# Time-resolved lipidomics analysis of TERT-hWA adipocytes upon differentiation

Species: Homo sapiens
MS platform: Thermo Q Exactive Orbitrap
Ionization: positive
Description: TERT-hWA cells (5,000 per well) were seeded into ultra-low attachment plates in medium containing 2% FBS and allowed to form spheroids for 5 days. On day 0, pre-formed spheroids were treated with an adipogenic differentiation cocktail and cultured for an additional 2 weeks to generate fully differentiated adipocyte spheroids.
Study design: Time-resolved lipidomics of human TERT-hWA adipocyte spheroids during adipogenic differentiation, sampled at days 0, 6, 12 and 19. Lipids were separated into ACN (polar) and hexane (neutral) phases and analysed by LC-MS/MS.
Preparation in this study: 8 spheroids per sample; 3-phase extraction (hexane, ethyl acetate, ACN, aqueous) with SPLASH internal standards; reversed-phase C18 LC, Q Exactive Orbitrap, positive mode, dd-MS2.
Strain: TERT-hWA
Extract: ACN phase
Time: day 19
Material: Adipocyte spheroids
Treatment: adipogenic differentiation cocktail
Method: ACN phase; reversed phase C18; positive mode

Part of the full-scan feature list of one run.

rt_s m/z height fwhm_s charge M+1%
1093 626.846 1.2e5 908 - -
1093 328.248 4.1e4 85 - -
1096 359.241 1.9e5 814 - -
1096 375.214 4.4e4 24 - -
1096 300.114 4.4e4 27 - -
1096 357.204 3.6e4 14 - -
1099 538.165 5.2e4 75 - -
1099 258.207 5.1e4 210 - -
1099 304.212 4.7e4 80 - -
1099 489.877 4.7e4 67 - -
1101 378.901 9.6e4 882 - -
1101 846.756 8.0e4 11 - -
1101 400.903 6.0e4 497 - -
1101 348.202 4.3e4 24 - -
1101 697.851 4.2e4 40 - -
1104 838.840 1.6e5 818 - -
1104 389.346 5.2e4 61 - -
1104 556.944 4.7e4 40 - -
1104 300.254 4.3e4 43 - -
1107 438.349 5.1e4 93 - -
1109 285.169 4.5e4 19 - -
1109 399.200 4.1e4 40 - -
1112 821.742 6.7e4 19 - -
1112 803.544 5.0e4 240 - -
1112 337.163 4.8e4 24 - -
1112 439.872 4.3e4 40 - -
1115 1032.774 5.9e4 274 - -
1115 849.695 5.6e4 19 - -
1115 585.478 4.0e4 24 - -
1115 672.779 3.9e4 19 - -
1117 787.623 7.3e4 16 - -
1117 844.740 6.0e4 16 - -
1117 344.186 5.8e4 13 - -
1117 276.879 5.3e4 446 - -
1117 338.232 4.9e4 53 - -
1117 504.861 4.6e4 13 - -
1117 283.175 4.5e4 38 - -
1117 613.184 4.1e4 27 - -
1117 265.105 4.0e4 21 - -
1120 828.811 1.5e5 826 - -
1120 384.348 4.5e4 40 - -
1123 740.678 4.9e4 11 - -
1123 334.223 4.6e4 19 - -
1123 606.788 4.3e4 77 - -
1125 300.114 5.1e4 43 - -
1125 544.892 4.5e4 19 - -
1128 257.100 5.3e4 296 - -
1128 311.221 5.0e4 99 - -
1128 274.189 4.7e4 24 - -
1131 393.288 5.4e4 59 - -
1131 319.285 4.8e4 13 - -
1131 855.829 4.4e4 40 - -
1131 291.194 4.3e4 53 - -
1133 310.201 4.9e4 120 - -
1133 309.284 4.8e4 96 - -
1133 625.850 4.2e4 21 - -
1133 568.326 3.7e4 29 - -
1136 344.035 5.7e4 21 - -
1136 357.204 4.1e4 24 - -
1139 431.918 1.1e5 911 1 41
1139 264.929 9.3e4 938 - -
1141 310.913 6.5e4 822 - -
1141 513.372 6.2e4 235 - -
1141 332.916 6.0e4 755 - -
1141 845.800 4.2e4 21 - -
1144 279.121 5.1e4 96 - -
1144 286.275 4.7e4 24 - -
1144 328.322 4.4e4 19 - -
1144 765.579 4.1e4 40 - -
1147 463.132 4.0e4 27 - -
1149 301.163 4.6e4 45 - -
1152 604.791 4.6e4 32 - -
1152 273.139 4.3e4 43 - -
1155 468.816 5.0e4 80 - -
1155 702.537 5.0e4 171 - -
1155 305.172 4.7e4 24 - -
1155 538.165 4.1e4 40 - -
1157 300.254 4.8e4 40 - -
1157 290.867 4.0e4 13 - -
1157 834.242 3.7e4 16 - -
1160 351.178 5.6e4 146 - -
1160 341.195 5.2e4 248 - -
1160 888.767 4.5e4 27 - -
1160 330.264 4.4e4 24 - -
1163 874.785 6.8e4 24 - -
1163 402.358 5.3e4 532 - -
1163 381.341 5.1e4 48 - -
1163 322.223 5.0e4 237 - -
1163 258.171 4.8e4 43 - -
1165 400.828 5.4e4 90 - -
1165 455.314 5.1e4 275 - -
1168 464.294 4.4e4 19 - -
1171 489.877 4.8e4 16 - -
1171 855.830 3.9e4 19 - -
1173 490.870 1.8e5 922 - -
1173 300.181 6.2e4 290 - -
1173 321.206 4.8e4 24 - -
1173 346.032 4.6e4 37 - -
1176 352.234 4.8e4 64 - -
1176 628.194 4.6e4 24 - -
1176 279.180 4.4e4 80 - -
1176 760.585 4.2e4 35 - -
1176 407.280 4.0e4 32 - -
1179 705.584 1.4e5 21 1 52
1179 898.790 1.4e5 19 1 56
1179 298.246 4.9e4 61 - -
1181 700.628 1.2e5 21 - -
1181 903.742 9.8e4 16 1 70
1181 964.786 8.1e4 792 - -
1181 409.272 4.5e4 16 - -
1184 555.177 4.2e4 66 - -
1187 439.872 5.3e4 290 - -
1187 615.581 4.8e4 61 - -
1187 315.150 4.5e4 74 - -
1187 252.217 4.4e4 43 - -
1189 768.709 1.8e5 16 1 47
1189 773.664 1.6e5 19 1 50
1189 877.727 1.3e5 32 1 72
1189 872.772 1.2e5 32 1 55
1189 375.214 5.4e4 48 - -
1192 328.249 5.3e4 40 - -
1194 954.757 4.2e4 82 - -
1194 638.657 4.0e4 35 - -
1197 610.626 4.9e4 27 - -
1197 289.178 4.9e4 32 - -
1197 672.527 4.6e4 16 - -
1197 693.837 4.2e4 45 - -
1200 334.223 5.1e4 82 - -
1200 253.105 4.7e4 40 - -
1200 283.176 4.5e4 29 - -
1202 514.876 5.9e4 760 - -
1202 701.409 5.0e4 16 - -
1205 626.213 6.3e4 570 - -
1205 330.170 5.5e4 245 - -
1205 402.825 5.0e4 117 - -
1205 536.804 4.5e4 21 - -
1208 834.756 6.3e4 24 - -
1208 855.829 4.4e4 40 - -
1208 304.212 4.4e4 37 - -
1210 338.232 5.3e4 77 - -
1210 563.823 5.0e4 24 - -
1210 346.032 4.9e4 53 - -
1210 288.225 4.7e4 40 - -
1210 489.877 4.2e4 50 - -
1213 344.035 5.4e4 56 - -
1213 808.741 5.4e4 19 - -
1213 495.835 4.6e4 27 - -
1213 274.189 4.0e4 24 - -
1216 513.372 5.8e4 66 - -
1216 300.114 4.3e4 42 - -
1216 295.190 4.2e4 43 - -
1216 322.223 4.1e4 16 - -
1216 582.863 3.7e4 19 - -
1218 337.163 5.3e4 106 - -
1218 628.194 4.9e4 16 - -
1218 625.850 4.5e4 37 - -
1218 438.349 4.3e4 40 - -
1224 431.238 5.1e4 35 - -
1226 895.717 9.0e4 42 - -
1226 286.165 4.6e4 16 - -
1229 268.155 5.8e4 69 - -
1229 328.248 4.8e4 29 - -
1229 833.243 4.6e4 21 - -
1234 448.351 4.5e4 50 - -
1234 638.657 4.2e4 19 - -
1237 368.292 5.0e4 109 - -
1237 283.176 4.9e4 37 - -
1240 263.082 5.2e4 90 - -
1242 381.341 5.0e4 53 - -
1242 400.828 4.9e4 40 - -
1242 855.829 4.6e4 19 - -
1245 896.722 5.9e4 11 - -
1245 265.105 5.7e4 88 - -
1245 429.319 5.5e4 338 - -
1245 252.217 5.3e4 66 - -
1245 316.212 5.3e4 130 - -
1248 851.785 1.3e5 27 - -
1250 735.540 7.7e4 16 - -
1250 393.289 7.4e4 96 - -
1250 736.544 7.1e4 13 - -
1253 456.230 5.4e4 88 - -
1253 544.892 5.0e4 50 - -
1253 322.223 4.5e4 48 - -
1253 279.180 4.4e4 37 - -
1253 341.267 4.0e4 29 - -
1256 635.880 5.9e4 606 - -
1256 470.813 5.4e4 45 - -
1258 368.292 4.7e4 19 - -
1261 817.670 1.1e5 16 - -
1261 613.184 5.6e4 58 - -
1261 327.382 5.4e4 101 - -
1261 409.272 4.8e4 82 - -
1261 326.254 4.1e4 21 - -
1264 896.799 1.1e5 826 - -
1264 462.147 6.7e4 173 - -
1264 329.230 6.1e4 760 - -
1264 555.177 4.8e4 37 - -
1264 304.212 4.0e4 27 - -
1266 427.246 5.3e4 351 - -
1269 300.254 4.0e4 21 - -
1271 762.821 7.7e4 839 - -
1271 288.225 5.1e4 69 - -
1271 328.248 4.8e4 56 - -
1271 341.094 4.2e4 32 - -
1274 694.833 9.0e4 813 - -
1277 906.827 1.1e5 786 - -
1277 400.903 5.7e4 96 - -
1277 407.280 5.1e4 96 - -
1277 287.962 4.8e4 13 - -
1277 257.175 4.5e4 24 - -
1277 432.919 4.5e4 29 - -
1277 377.269 4.3e4 32 - -
1279 321.206 5.9e4 98 - -
1279 563.371 5.1e4 64 - -
1279 339.178 4.4e4 40 - -
1282 363.930 1.0e5 908 - -
1282 820.779 5.9e4 114 - -
1282 392.229 4.6e4 37 - -
1285 285.169 5.6e4 117 - -
1285 1032.774 4.4e4 24 - -
1287 641.839 9.3e4 625 - -
1290 923.747 8.5e4 21 - -
1290 375.214 5.7e4 93 - -
1293 752.792 7.2e4 815 - -
1293 815.711 5.2e4 29 - -
1295 810.753 7.2e4 50 - -
1295 305.172 4.9e4 16 - -
1295 538.801 4.9e4 29 - -
1298 904.829 8.5e4 21 - -
1298 777.814 6.2e4 818 - -
1298 750.560 4.8e4 37 - -
1298 351.178 4.5e4 40 - -
1301 897.732 1.7e5 19 1 61
1301 258.207 5.1e4 96 - -
1301 489.877 4.6e4 21 - -
1301 672.526 4.4e4 21 - -
1303 499.906 8.9e4 909 - -
1303 719.855 8.7e4 863 - -
1303 413.323 4.4e4 34 - -
1306 682.807 1.3e5 908 - -
1306 298.246 5.5e4 159 - -
1306 346.032 4.4e4 42 - -
1306 585.478 4.4e4 21 - -
1309 289.177 5.0e4 80 - -
1309 606.788 4.8e4 16 - -
1311 446.888 8.8e4 903 - -
1311 352.103 6.2e4 821 - -
1311 295.943 5.9e4 324 - -
1311 309.284 5.7e4 212 - -
1311 263.082 5.1e4 53 - -
1311 286.274 5.1e4 75 - -
1311 448.351 5.1e4 69 - -
1311 625.850 5.1e4 21 - -
1311 308.941 4.1e4 21 - -
1314 400.903 4.9e4 21 - -
1317 558.858 1.5e5 911 - -
1317 330.264 4.6e4 56 - -
1319 684.804 8.3e4 908 - -
1319 357.204 4.4e4 37 - -
1322 651.868 1.2e5 858 - -
1322 974.815 7.2e4 791 - -
1322 283.175 5.2e4 53 - -
1325 787.842 6.4e4 783 - -
1325 295.190 4.7e4 64 - -
1325 750.560 4.4e4 27 - -
1327 845.700 1.0e5 16 - -
1327 300.254 5.0e4 37 - -
1330 377.269 5.0e4 24 - -
1332 349.237 5.1e4 40 - -
1332 555.177 5.0e4 104 - -
1332 276.145 4.7e4 67 - -
1332 344.035 4.5e4 27 - -
1335 750.795 1.1e5 871 - -
1335 268.155 5.4e4 48 - -
1335 368.883 4.5e4 19 - -
1338 665.461 5.2e4 32 - -
1338 352.234 5.0e4 90 - -
1338 328.248 5.0e4 64 - -
1340 625.851 4.6e4 21 - -
1340 601.472 4.4e4 37 - -
1340 628.194 4.4e4 48 - -
1343 291.157 4.5e4 24 - -
1346 279.180 5.3e4 74 - -
1346 409.272 5.0e4 61 - -
1354 274.171 6.5e4 610 - -
1354 369.298 4.7e4 53 - -
1354 954.757 4.4e4 72 - -
1356 379.253 5.4e4 51 - -
1356 258.207 5.1e4 72 - -
1356 385.293 4.7e4 27 - -
1359 604.791 5.5e4 48 - -
1359 353.194 4.9e4 112 - -
1359 283.176 4.9e4 53 - -
1362 252.051 5.2e4 27 - -
1362 638.657 4.7e4 21 - -
1362 910.794 4.6e4 22 - -
1364 357.204 5.2e4 80 - -
1364 1032.775 4.6e4 35 - -
1364 466.876 4.4e4 27 - -
1367 276.217 5.9e4 321 - -
1370 883.774 7.1e4 11 - -
1370 886.769 6.3e4 807 - -
1370 295.190 5.0e4 32 - -
1370 463.132 4.7e4 53 - -
1370 478.928 4.4e4 22 - -
1372 818.782 8.7e4 866 - -
1372 904.834 8.0e4 40 - -
1372 709.826 7.7e4 868 - -
1372 878.819 6.9e4 19 - -
1372 820.778 5.4e4 56 - -
1372 429.320 5.3e4 157 - -
1372 613.184 5.0e4 35 - -
1375 909.790 7.7e4 37 - -
1375 377.269 5.3e4 69 - -
1375 341.094 4.8e4 61 - -
1375 381.341 4.6e4 16 - -
1375 833.243 4.6e4 29 - -
1375 344.035 4.6e4 29 - -
1378 635.880 6.2e4 24 - -
1378 830.809 6.1e4 648 - -
1378 268.155 5.0e4 43 - -
1378 305.173 4.8e4 16 - -
1378 268.199 4.5e4 27 - -
1378 585.477 4.4e4 53 - -
1381 339.178 5.4e4 67 - -
1381 257.175 4.7e4 19 - -
1381 262.051 4.6e4 37 - -
1381 432.919 4.6e4 16 - -
1383 402.825 5.8e4 162 - -
1383 346.032 5.3e4 75 - -
1383 628.194 4.8e4 50 - -
1386 448.351 5.8e4 61 - -
1386 352.234 5.0e4 32 - -
1386 307.152 4.3e4 29 - -
1388 269.075 6.0e4 781 - -
1391 480.159 6.7e4 303 - -
1391 316.212 6.4e4 37 - -
1391 289.178 5.3e4 77 - -
1394 272.259 5.2e4 48 - -
1394 672.527 4.8e4 61 - -
1396 538.146 5.2e4 40 - -
1396 267.232 5.2e4 167 - -
1396 291.194 5.0e4 45 - -
1399 562.521 5.5e4 146 - -
1399 601.472 5.4e4 45 - -
1399 441.211 5.3e4 72 - -
1399 273.139 4.7e4 32 - -
1402 820.780 6.4e4 40 - -
1402 300.254 5.1e4 24 - -
1402 568.326 4.6e4 24 - -
1402 384.347 3.8e4 19 - -
1404 583.880 1.5e5 892 - -
1404 421.889 4.6e4 32 - -
1404 381.341 4.5e4 21 - -
1404 407.280 4.4e4 13 - -
1407 327.382 5.9e4 136 - -
1407 402.358 5.6e4 308 - -
1407 291.157 5.0e4 69 - -
1410 326.254 4.8e4 87 - -
1410 665.462 4.6e4 21 - -
1410 359.860 4.3e4 21 - -
1410 258.207 4.0e4 13 - -
1412 344.035 5.4e4 13 - -
1415 300.114 5.8e4 157 - -
1415 257.211 4.4e4 21 - -
1415 252.051 4.3e4 19 - -
1418 344.186 5.8e4 106 - -
1418 631.810 4.7e4 45 - -
1418 322.223 4.3e4 24 - -
1418 330.264 4.2e4 26 - -
1420 672.527 5.2e4 40 - -
1420 276.145 4.6e4 34 - -
1423 374.327 5.1e4 90 - -
1423 672.778 4.9e4 40 - -
1423 295.943 4.8e4 37 - -
1423 1032.774 4.3e4 13 - -
1423 563.371 4.2e4 24 - -
1426 332.916 5.5e4 19 - -
1426 833.243 4.9e4 32 - -
1426 464.294 4.9e4 21 - -
1426 286.165 4.7e4 32 - -
1426 289.142 4.6e4 26 - -
1426 572.437 4.4e4 19 - -
1426 371.102 4.4e4 32 - -
1426 498.401 4.3e4 13 - -
1426 304.212 4.3e4 42 - -
1428 555.178 5.9e4 16 - -
1431 538.801 5.6e4 146 - -
1431 295.190 5.4e4 37 - -
1431 585.478 5.0e4 19 - -
1434 750.560 5.8e4 120 - -
1434 563.822 5.3e4 202 - -
1434 381.341 5.0e4 53 - -
1436 392.229 6.2e4 212 - -
1436 536.804 5.7e4 231 - -
1436 456.231 5.4e4 141 - -
1436 336.238 4.6e4 42 - -
1436 371.885 4.5e4 32 - -
1436 369.298 4.4e4 16 - -
1441 388.255 6.5e4 790 - -
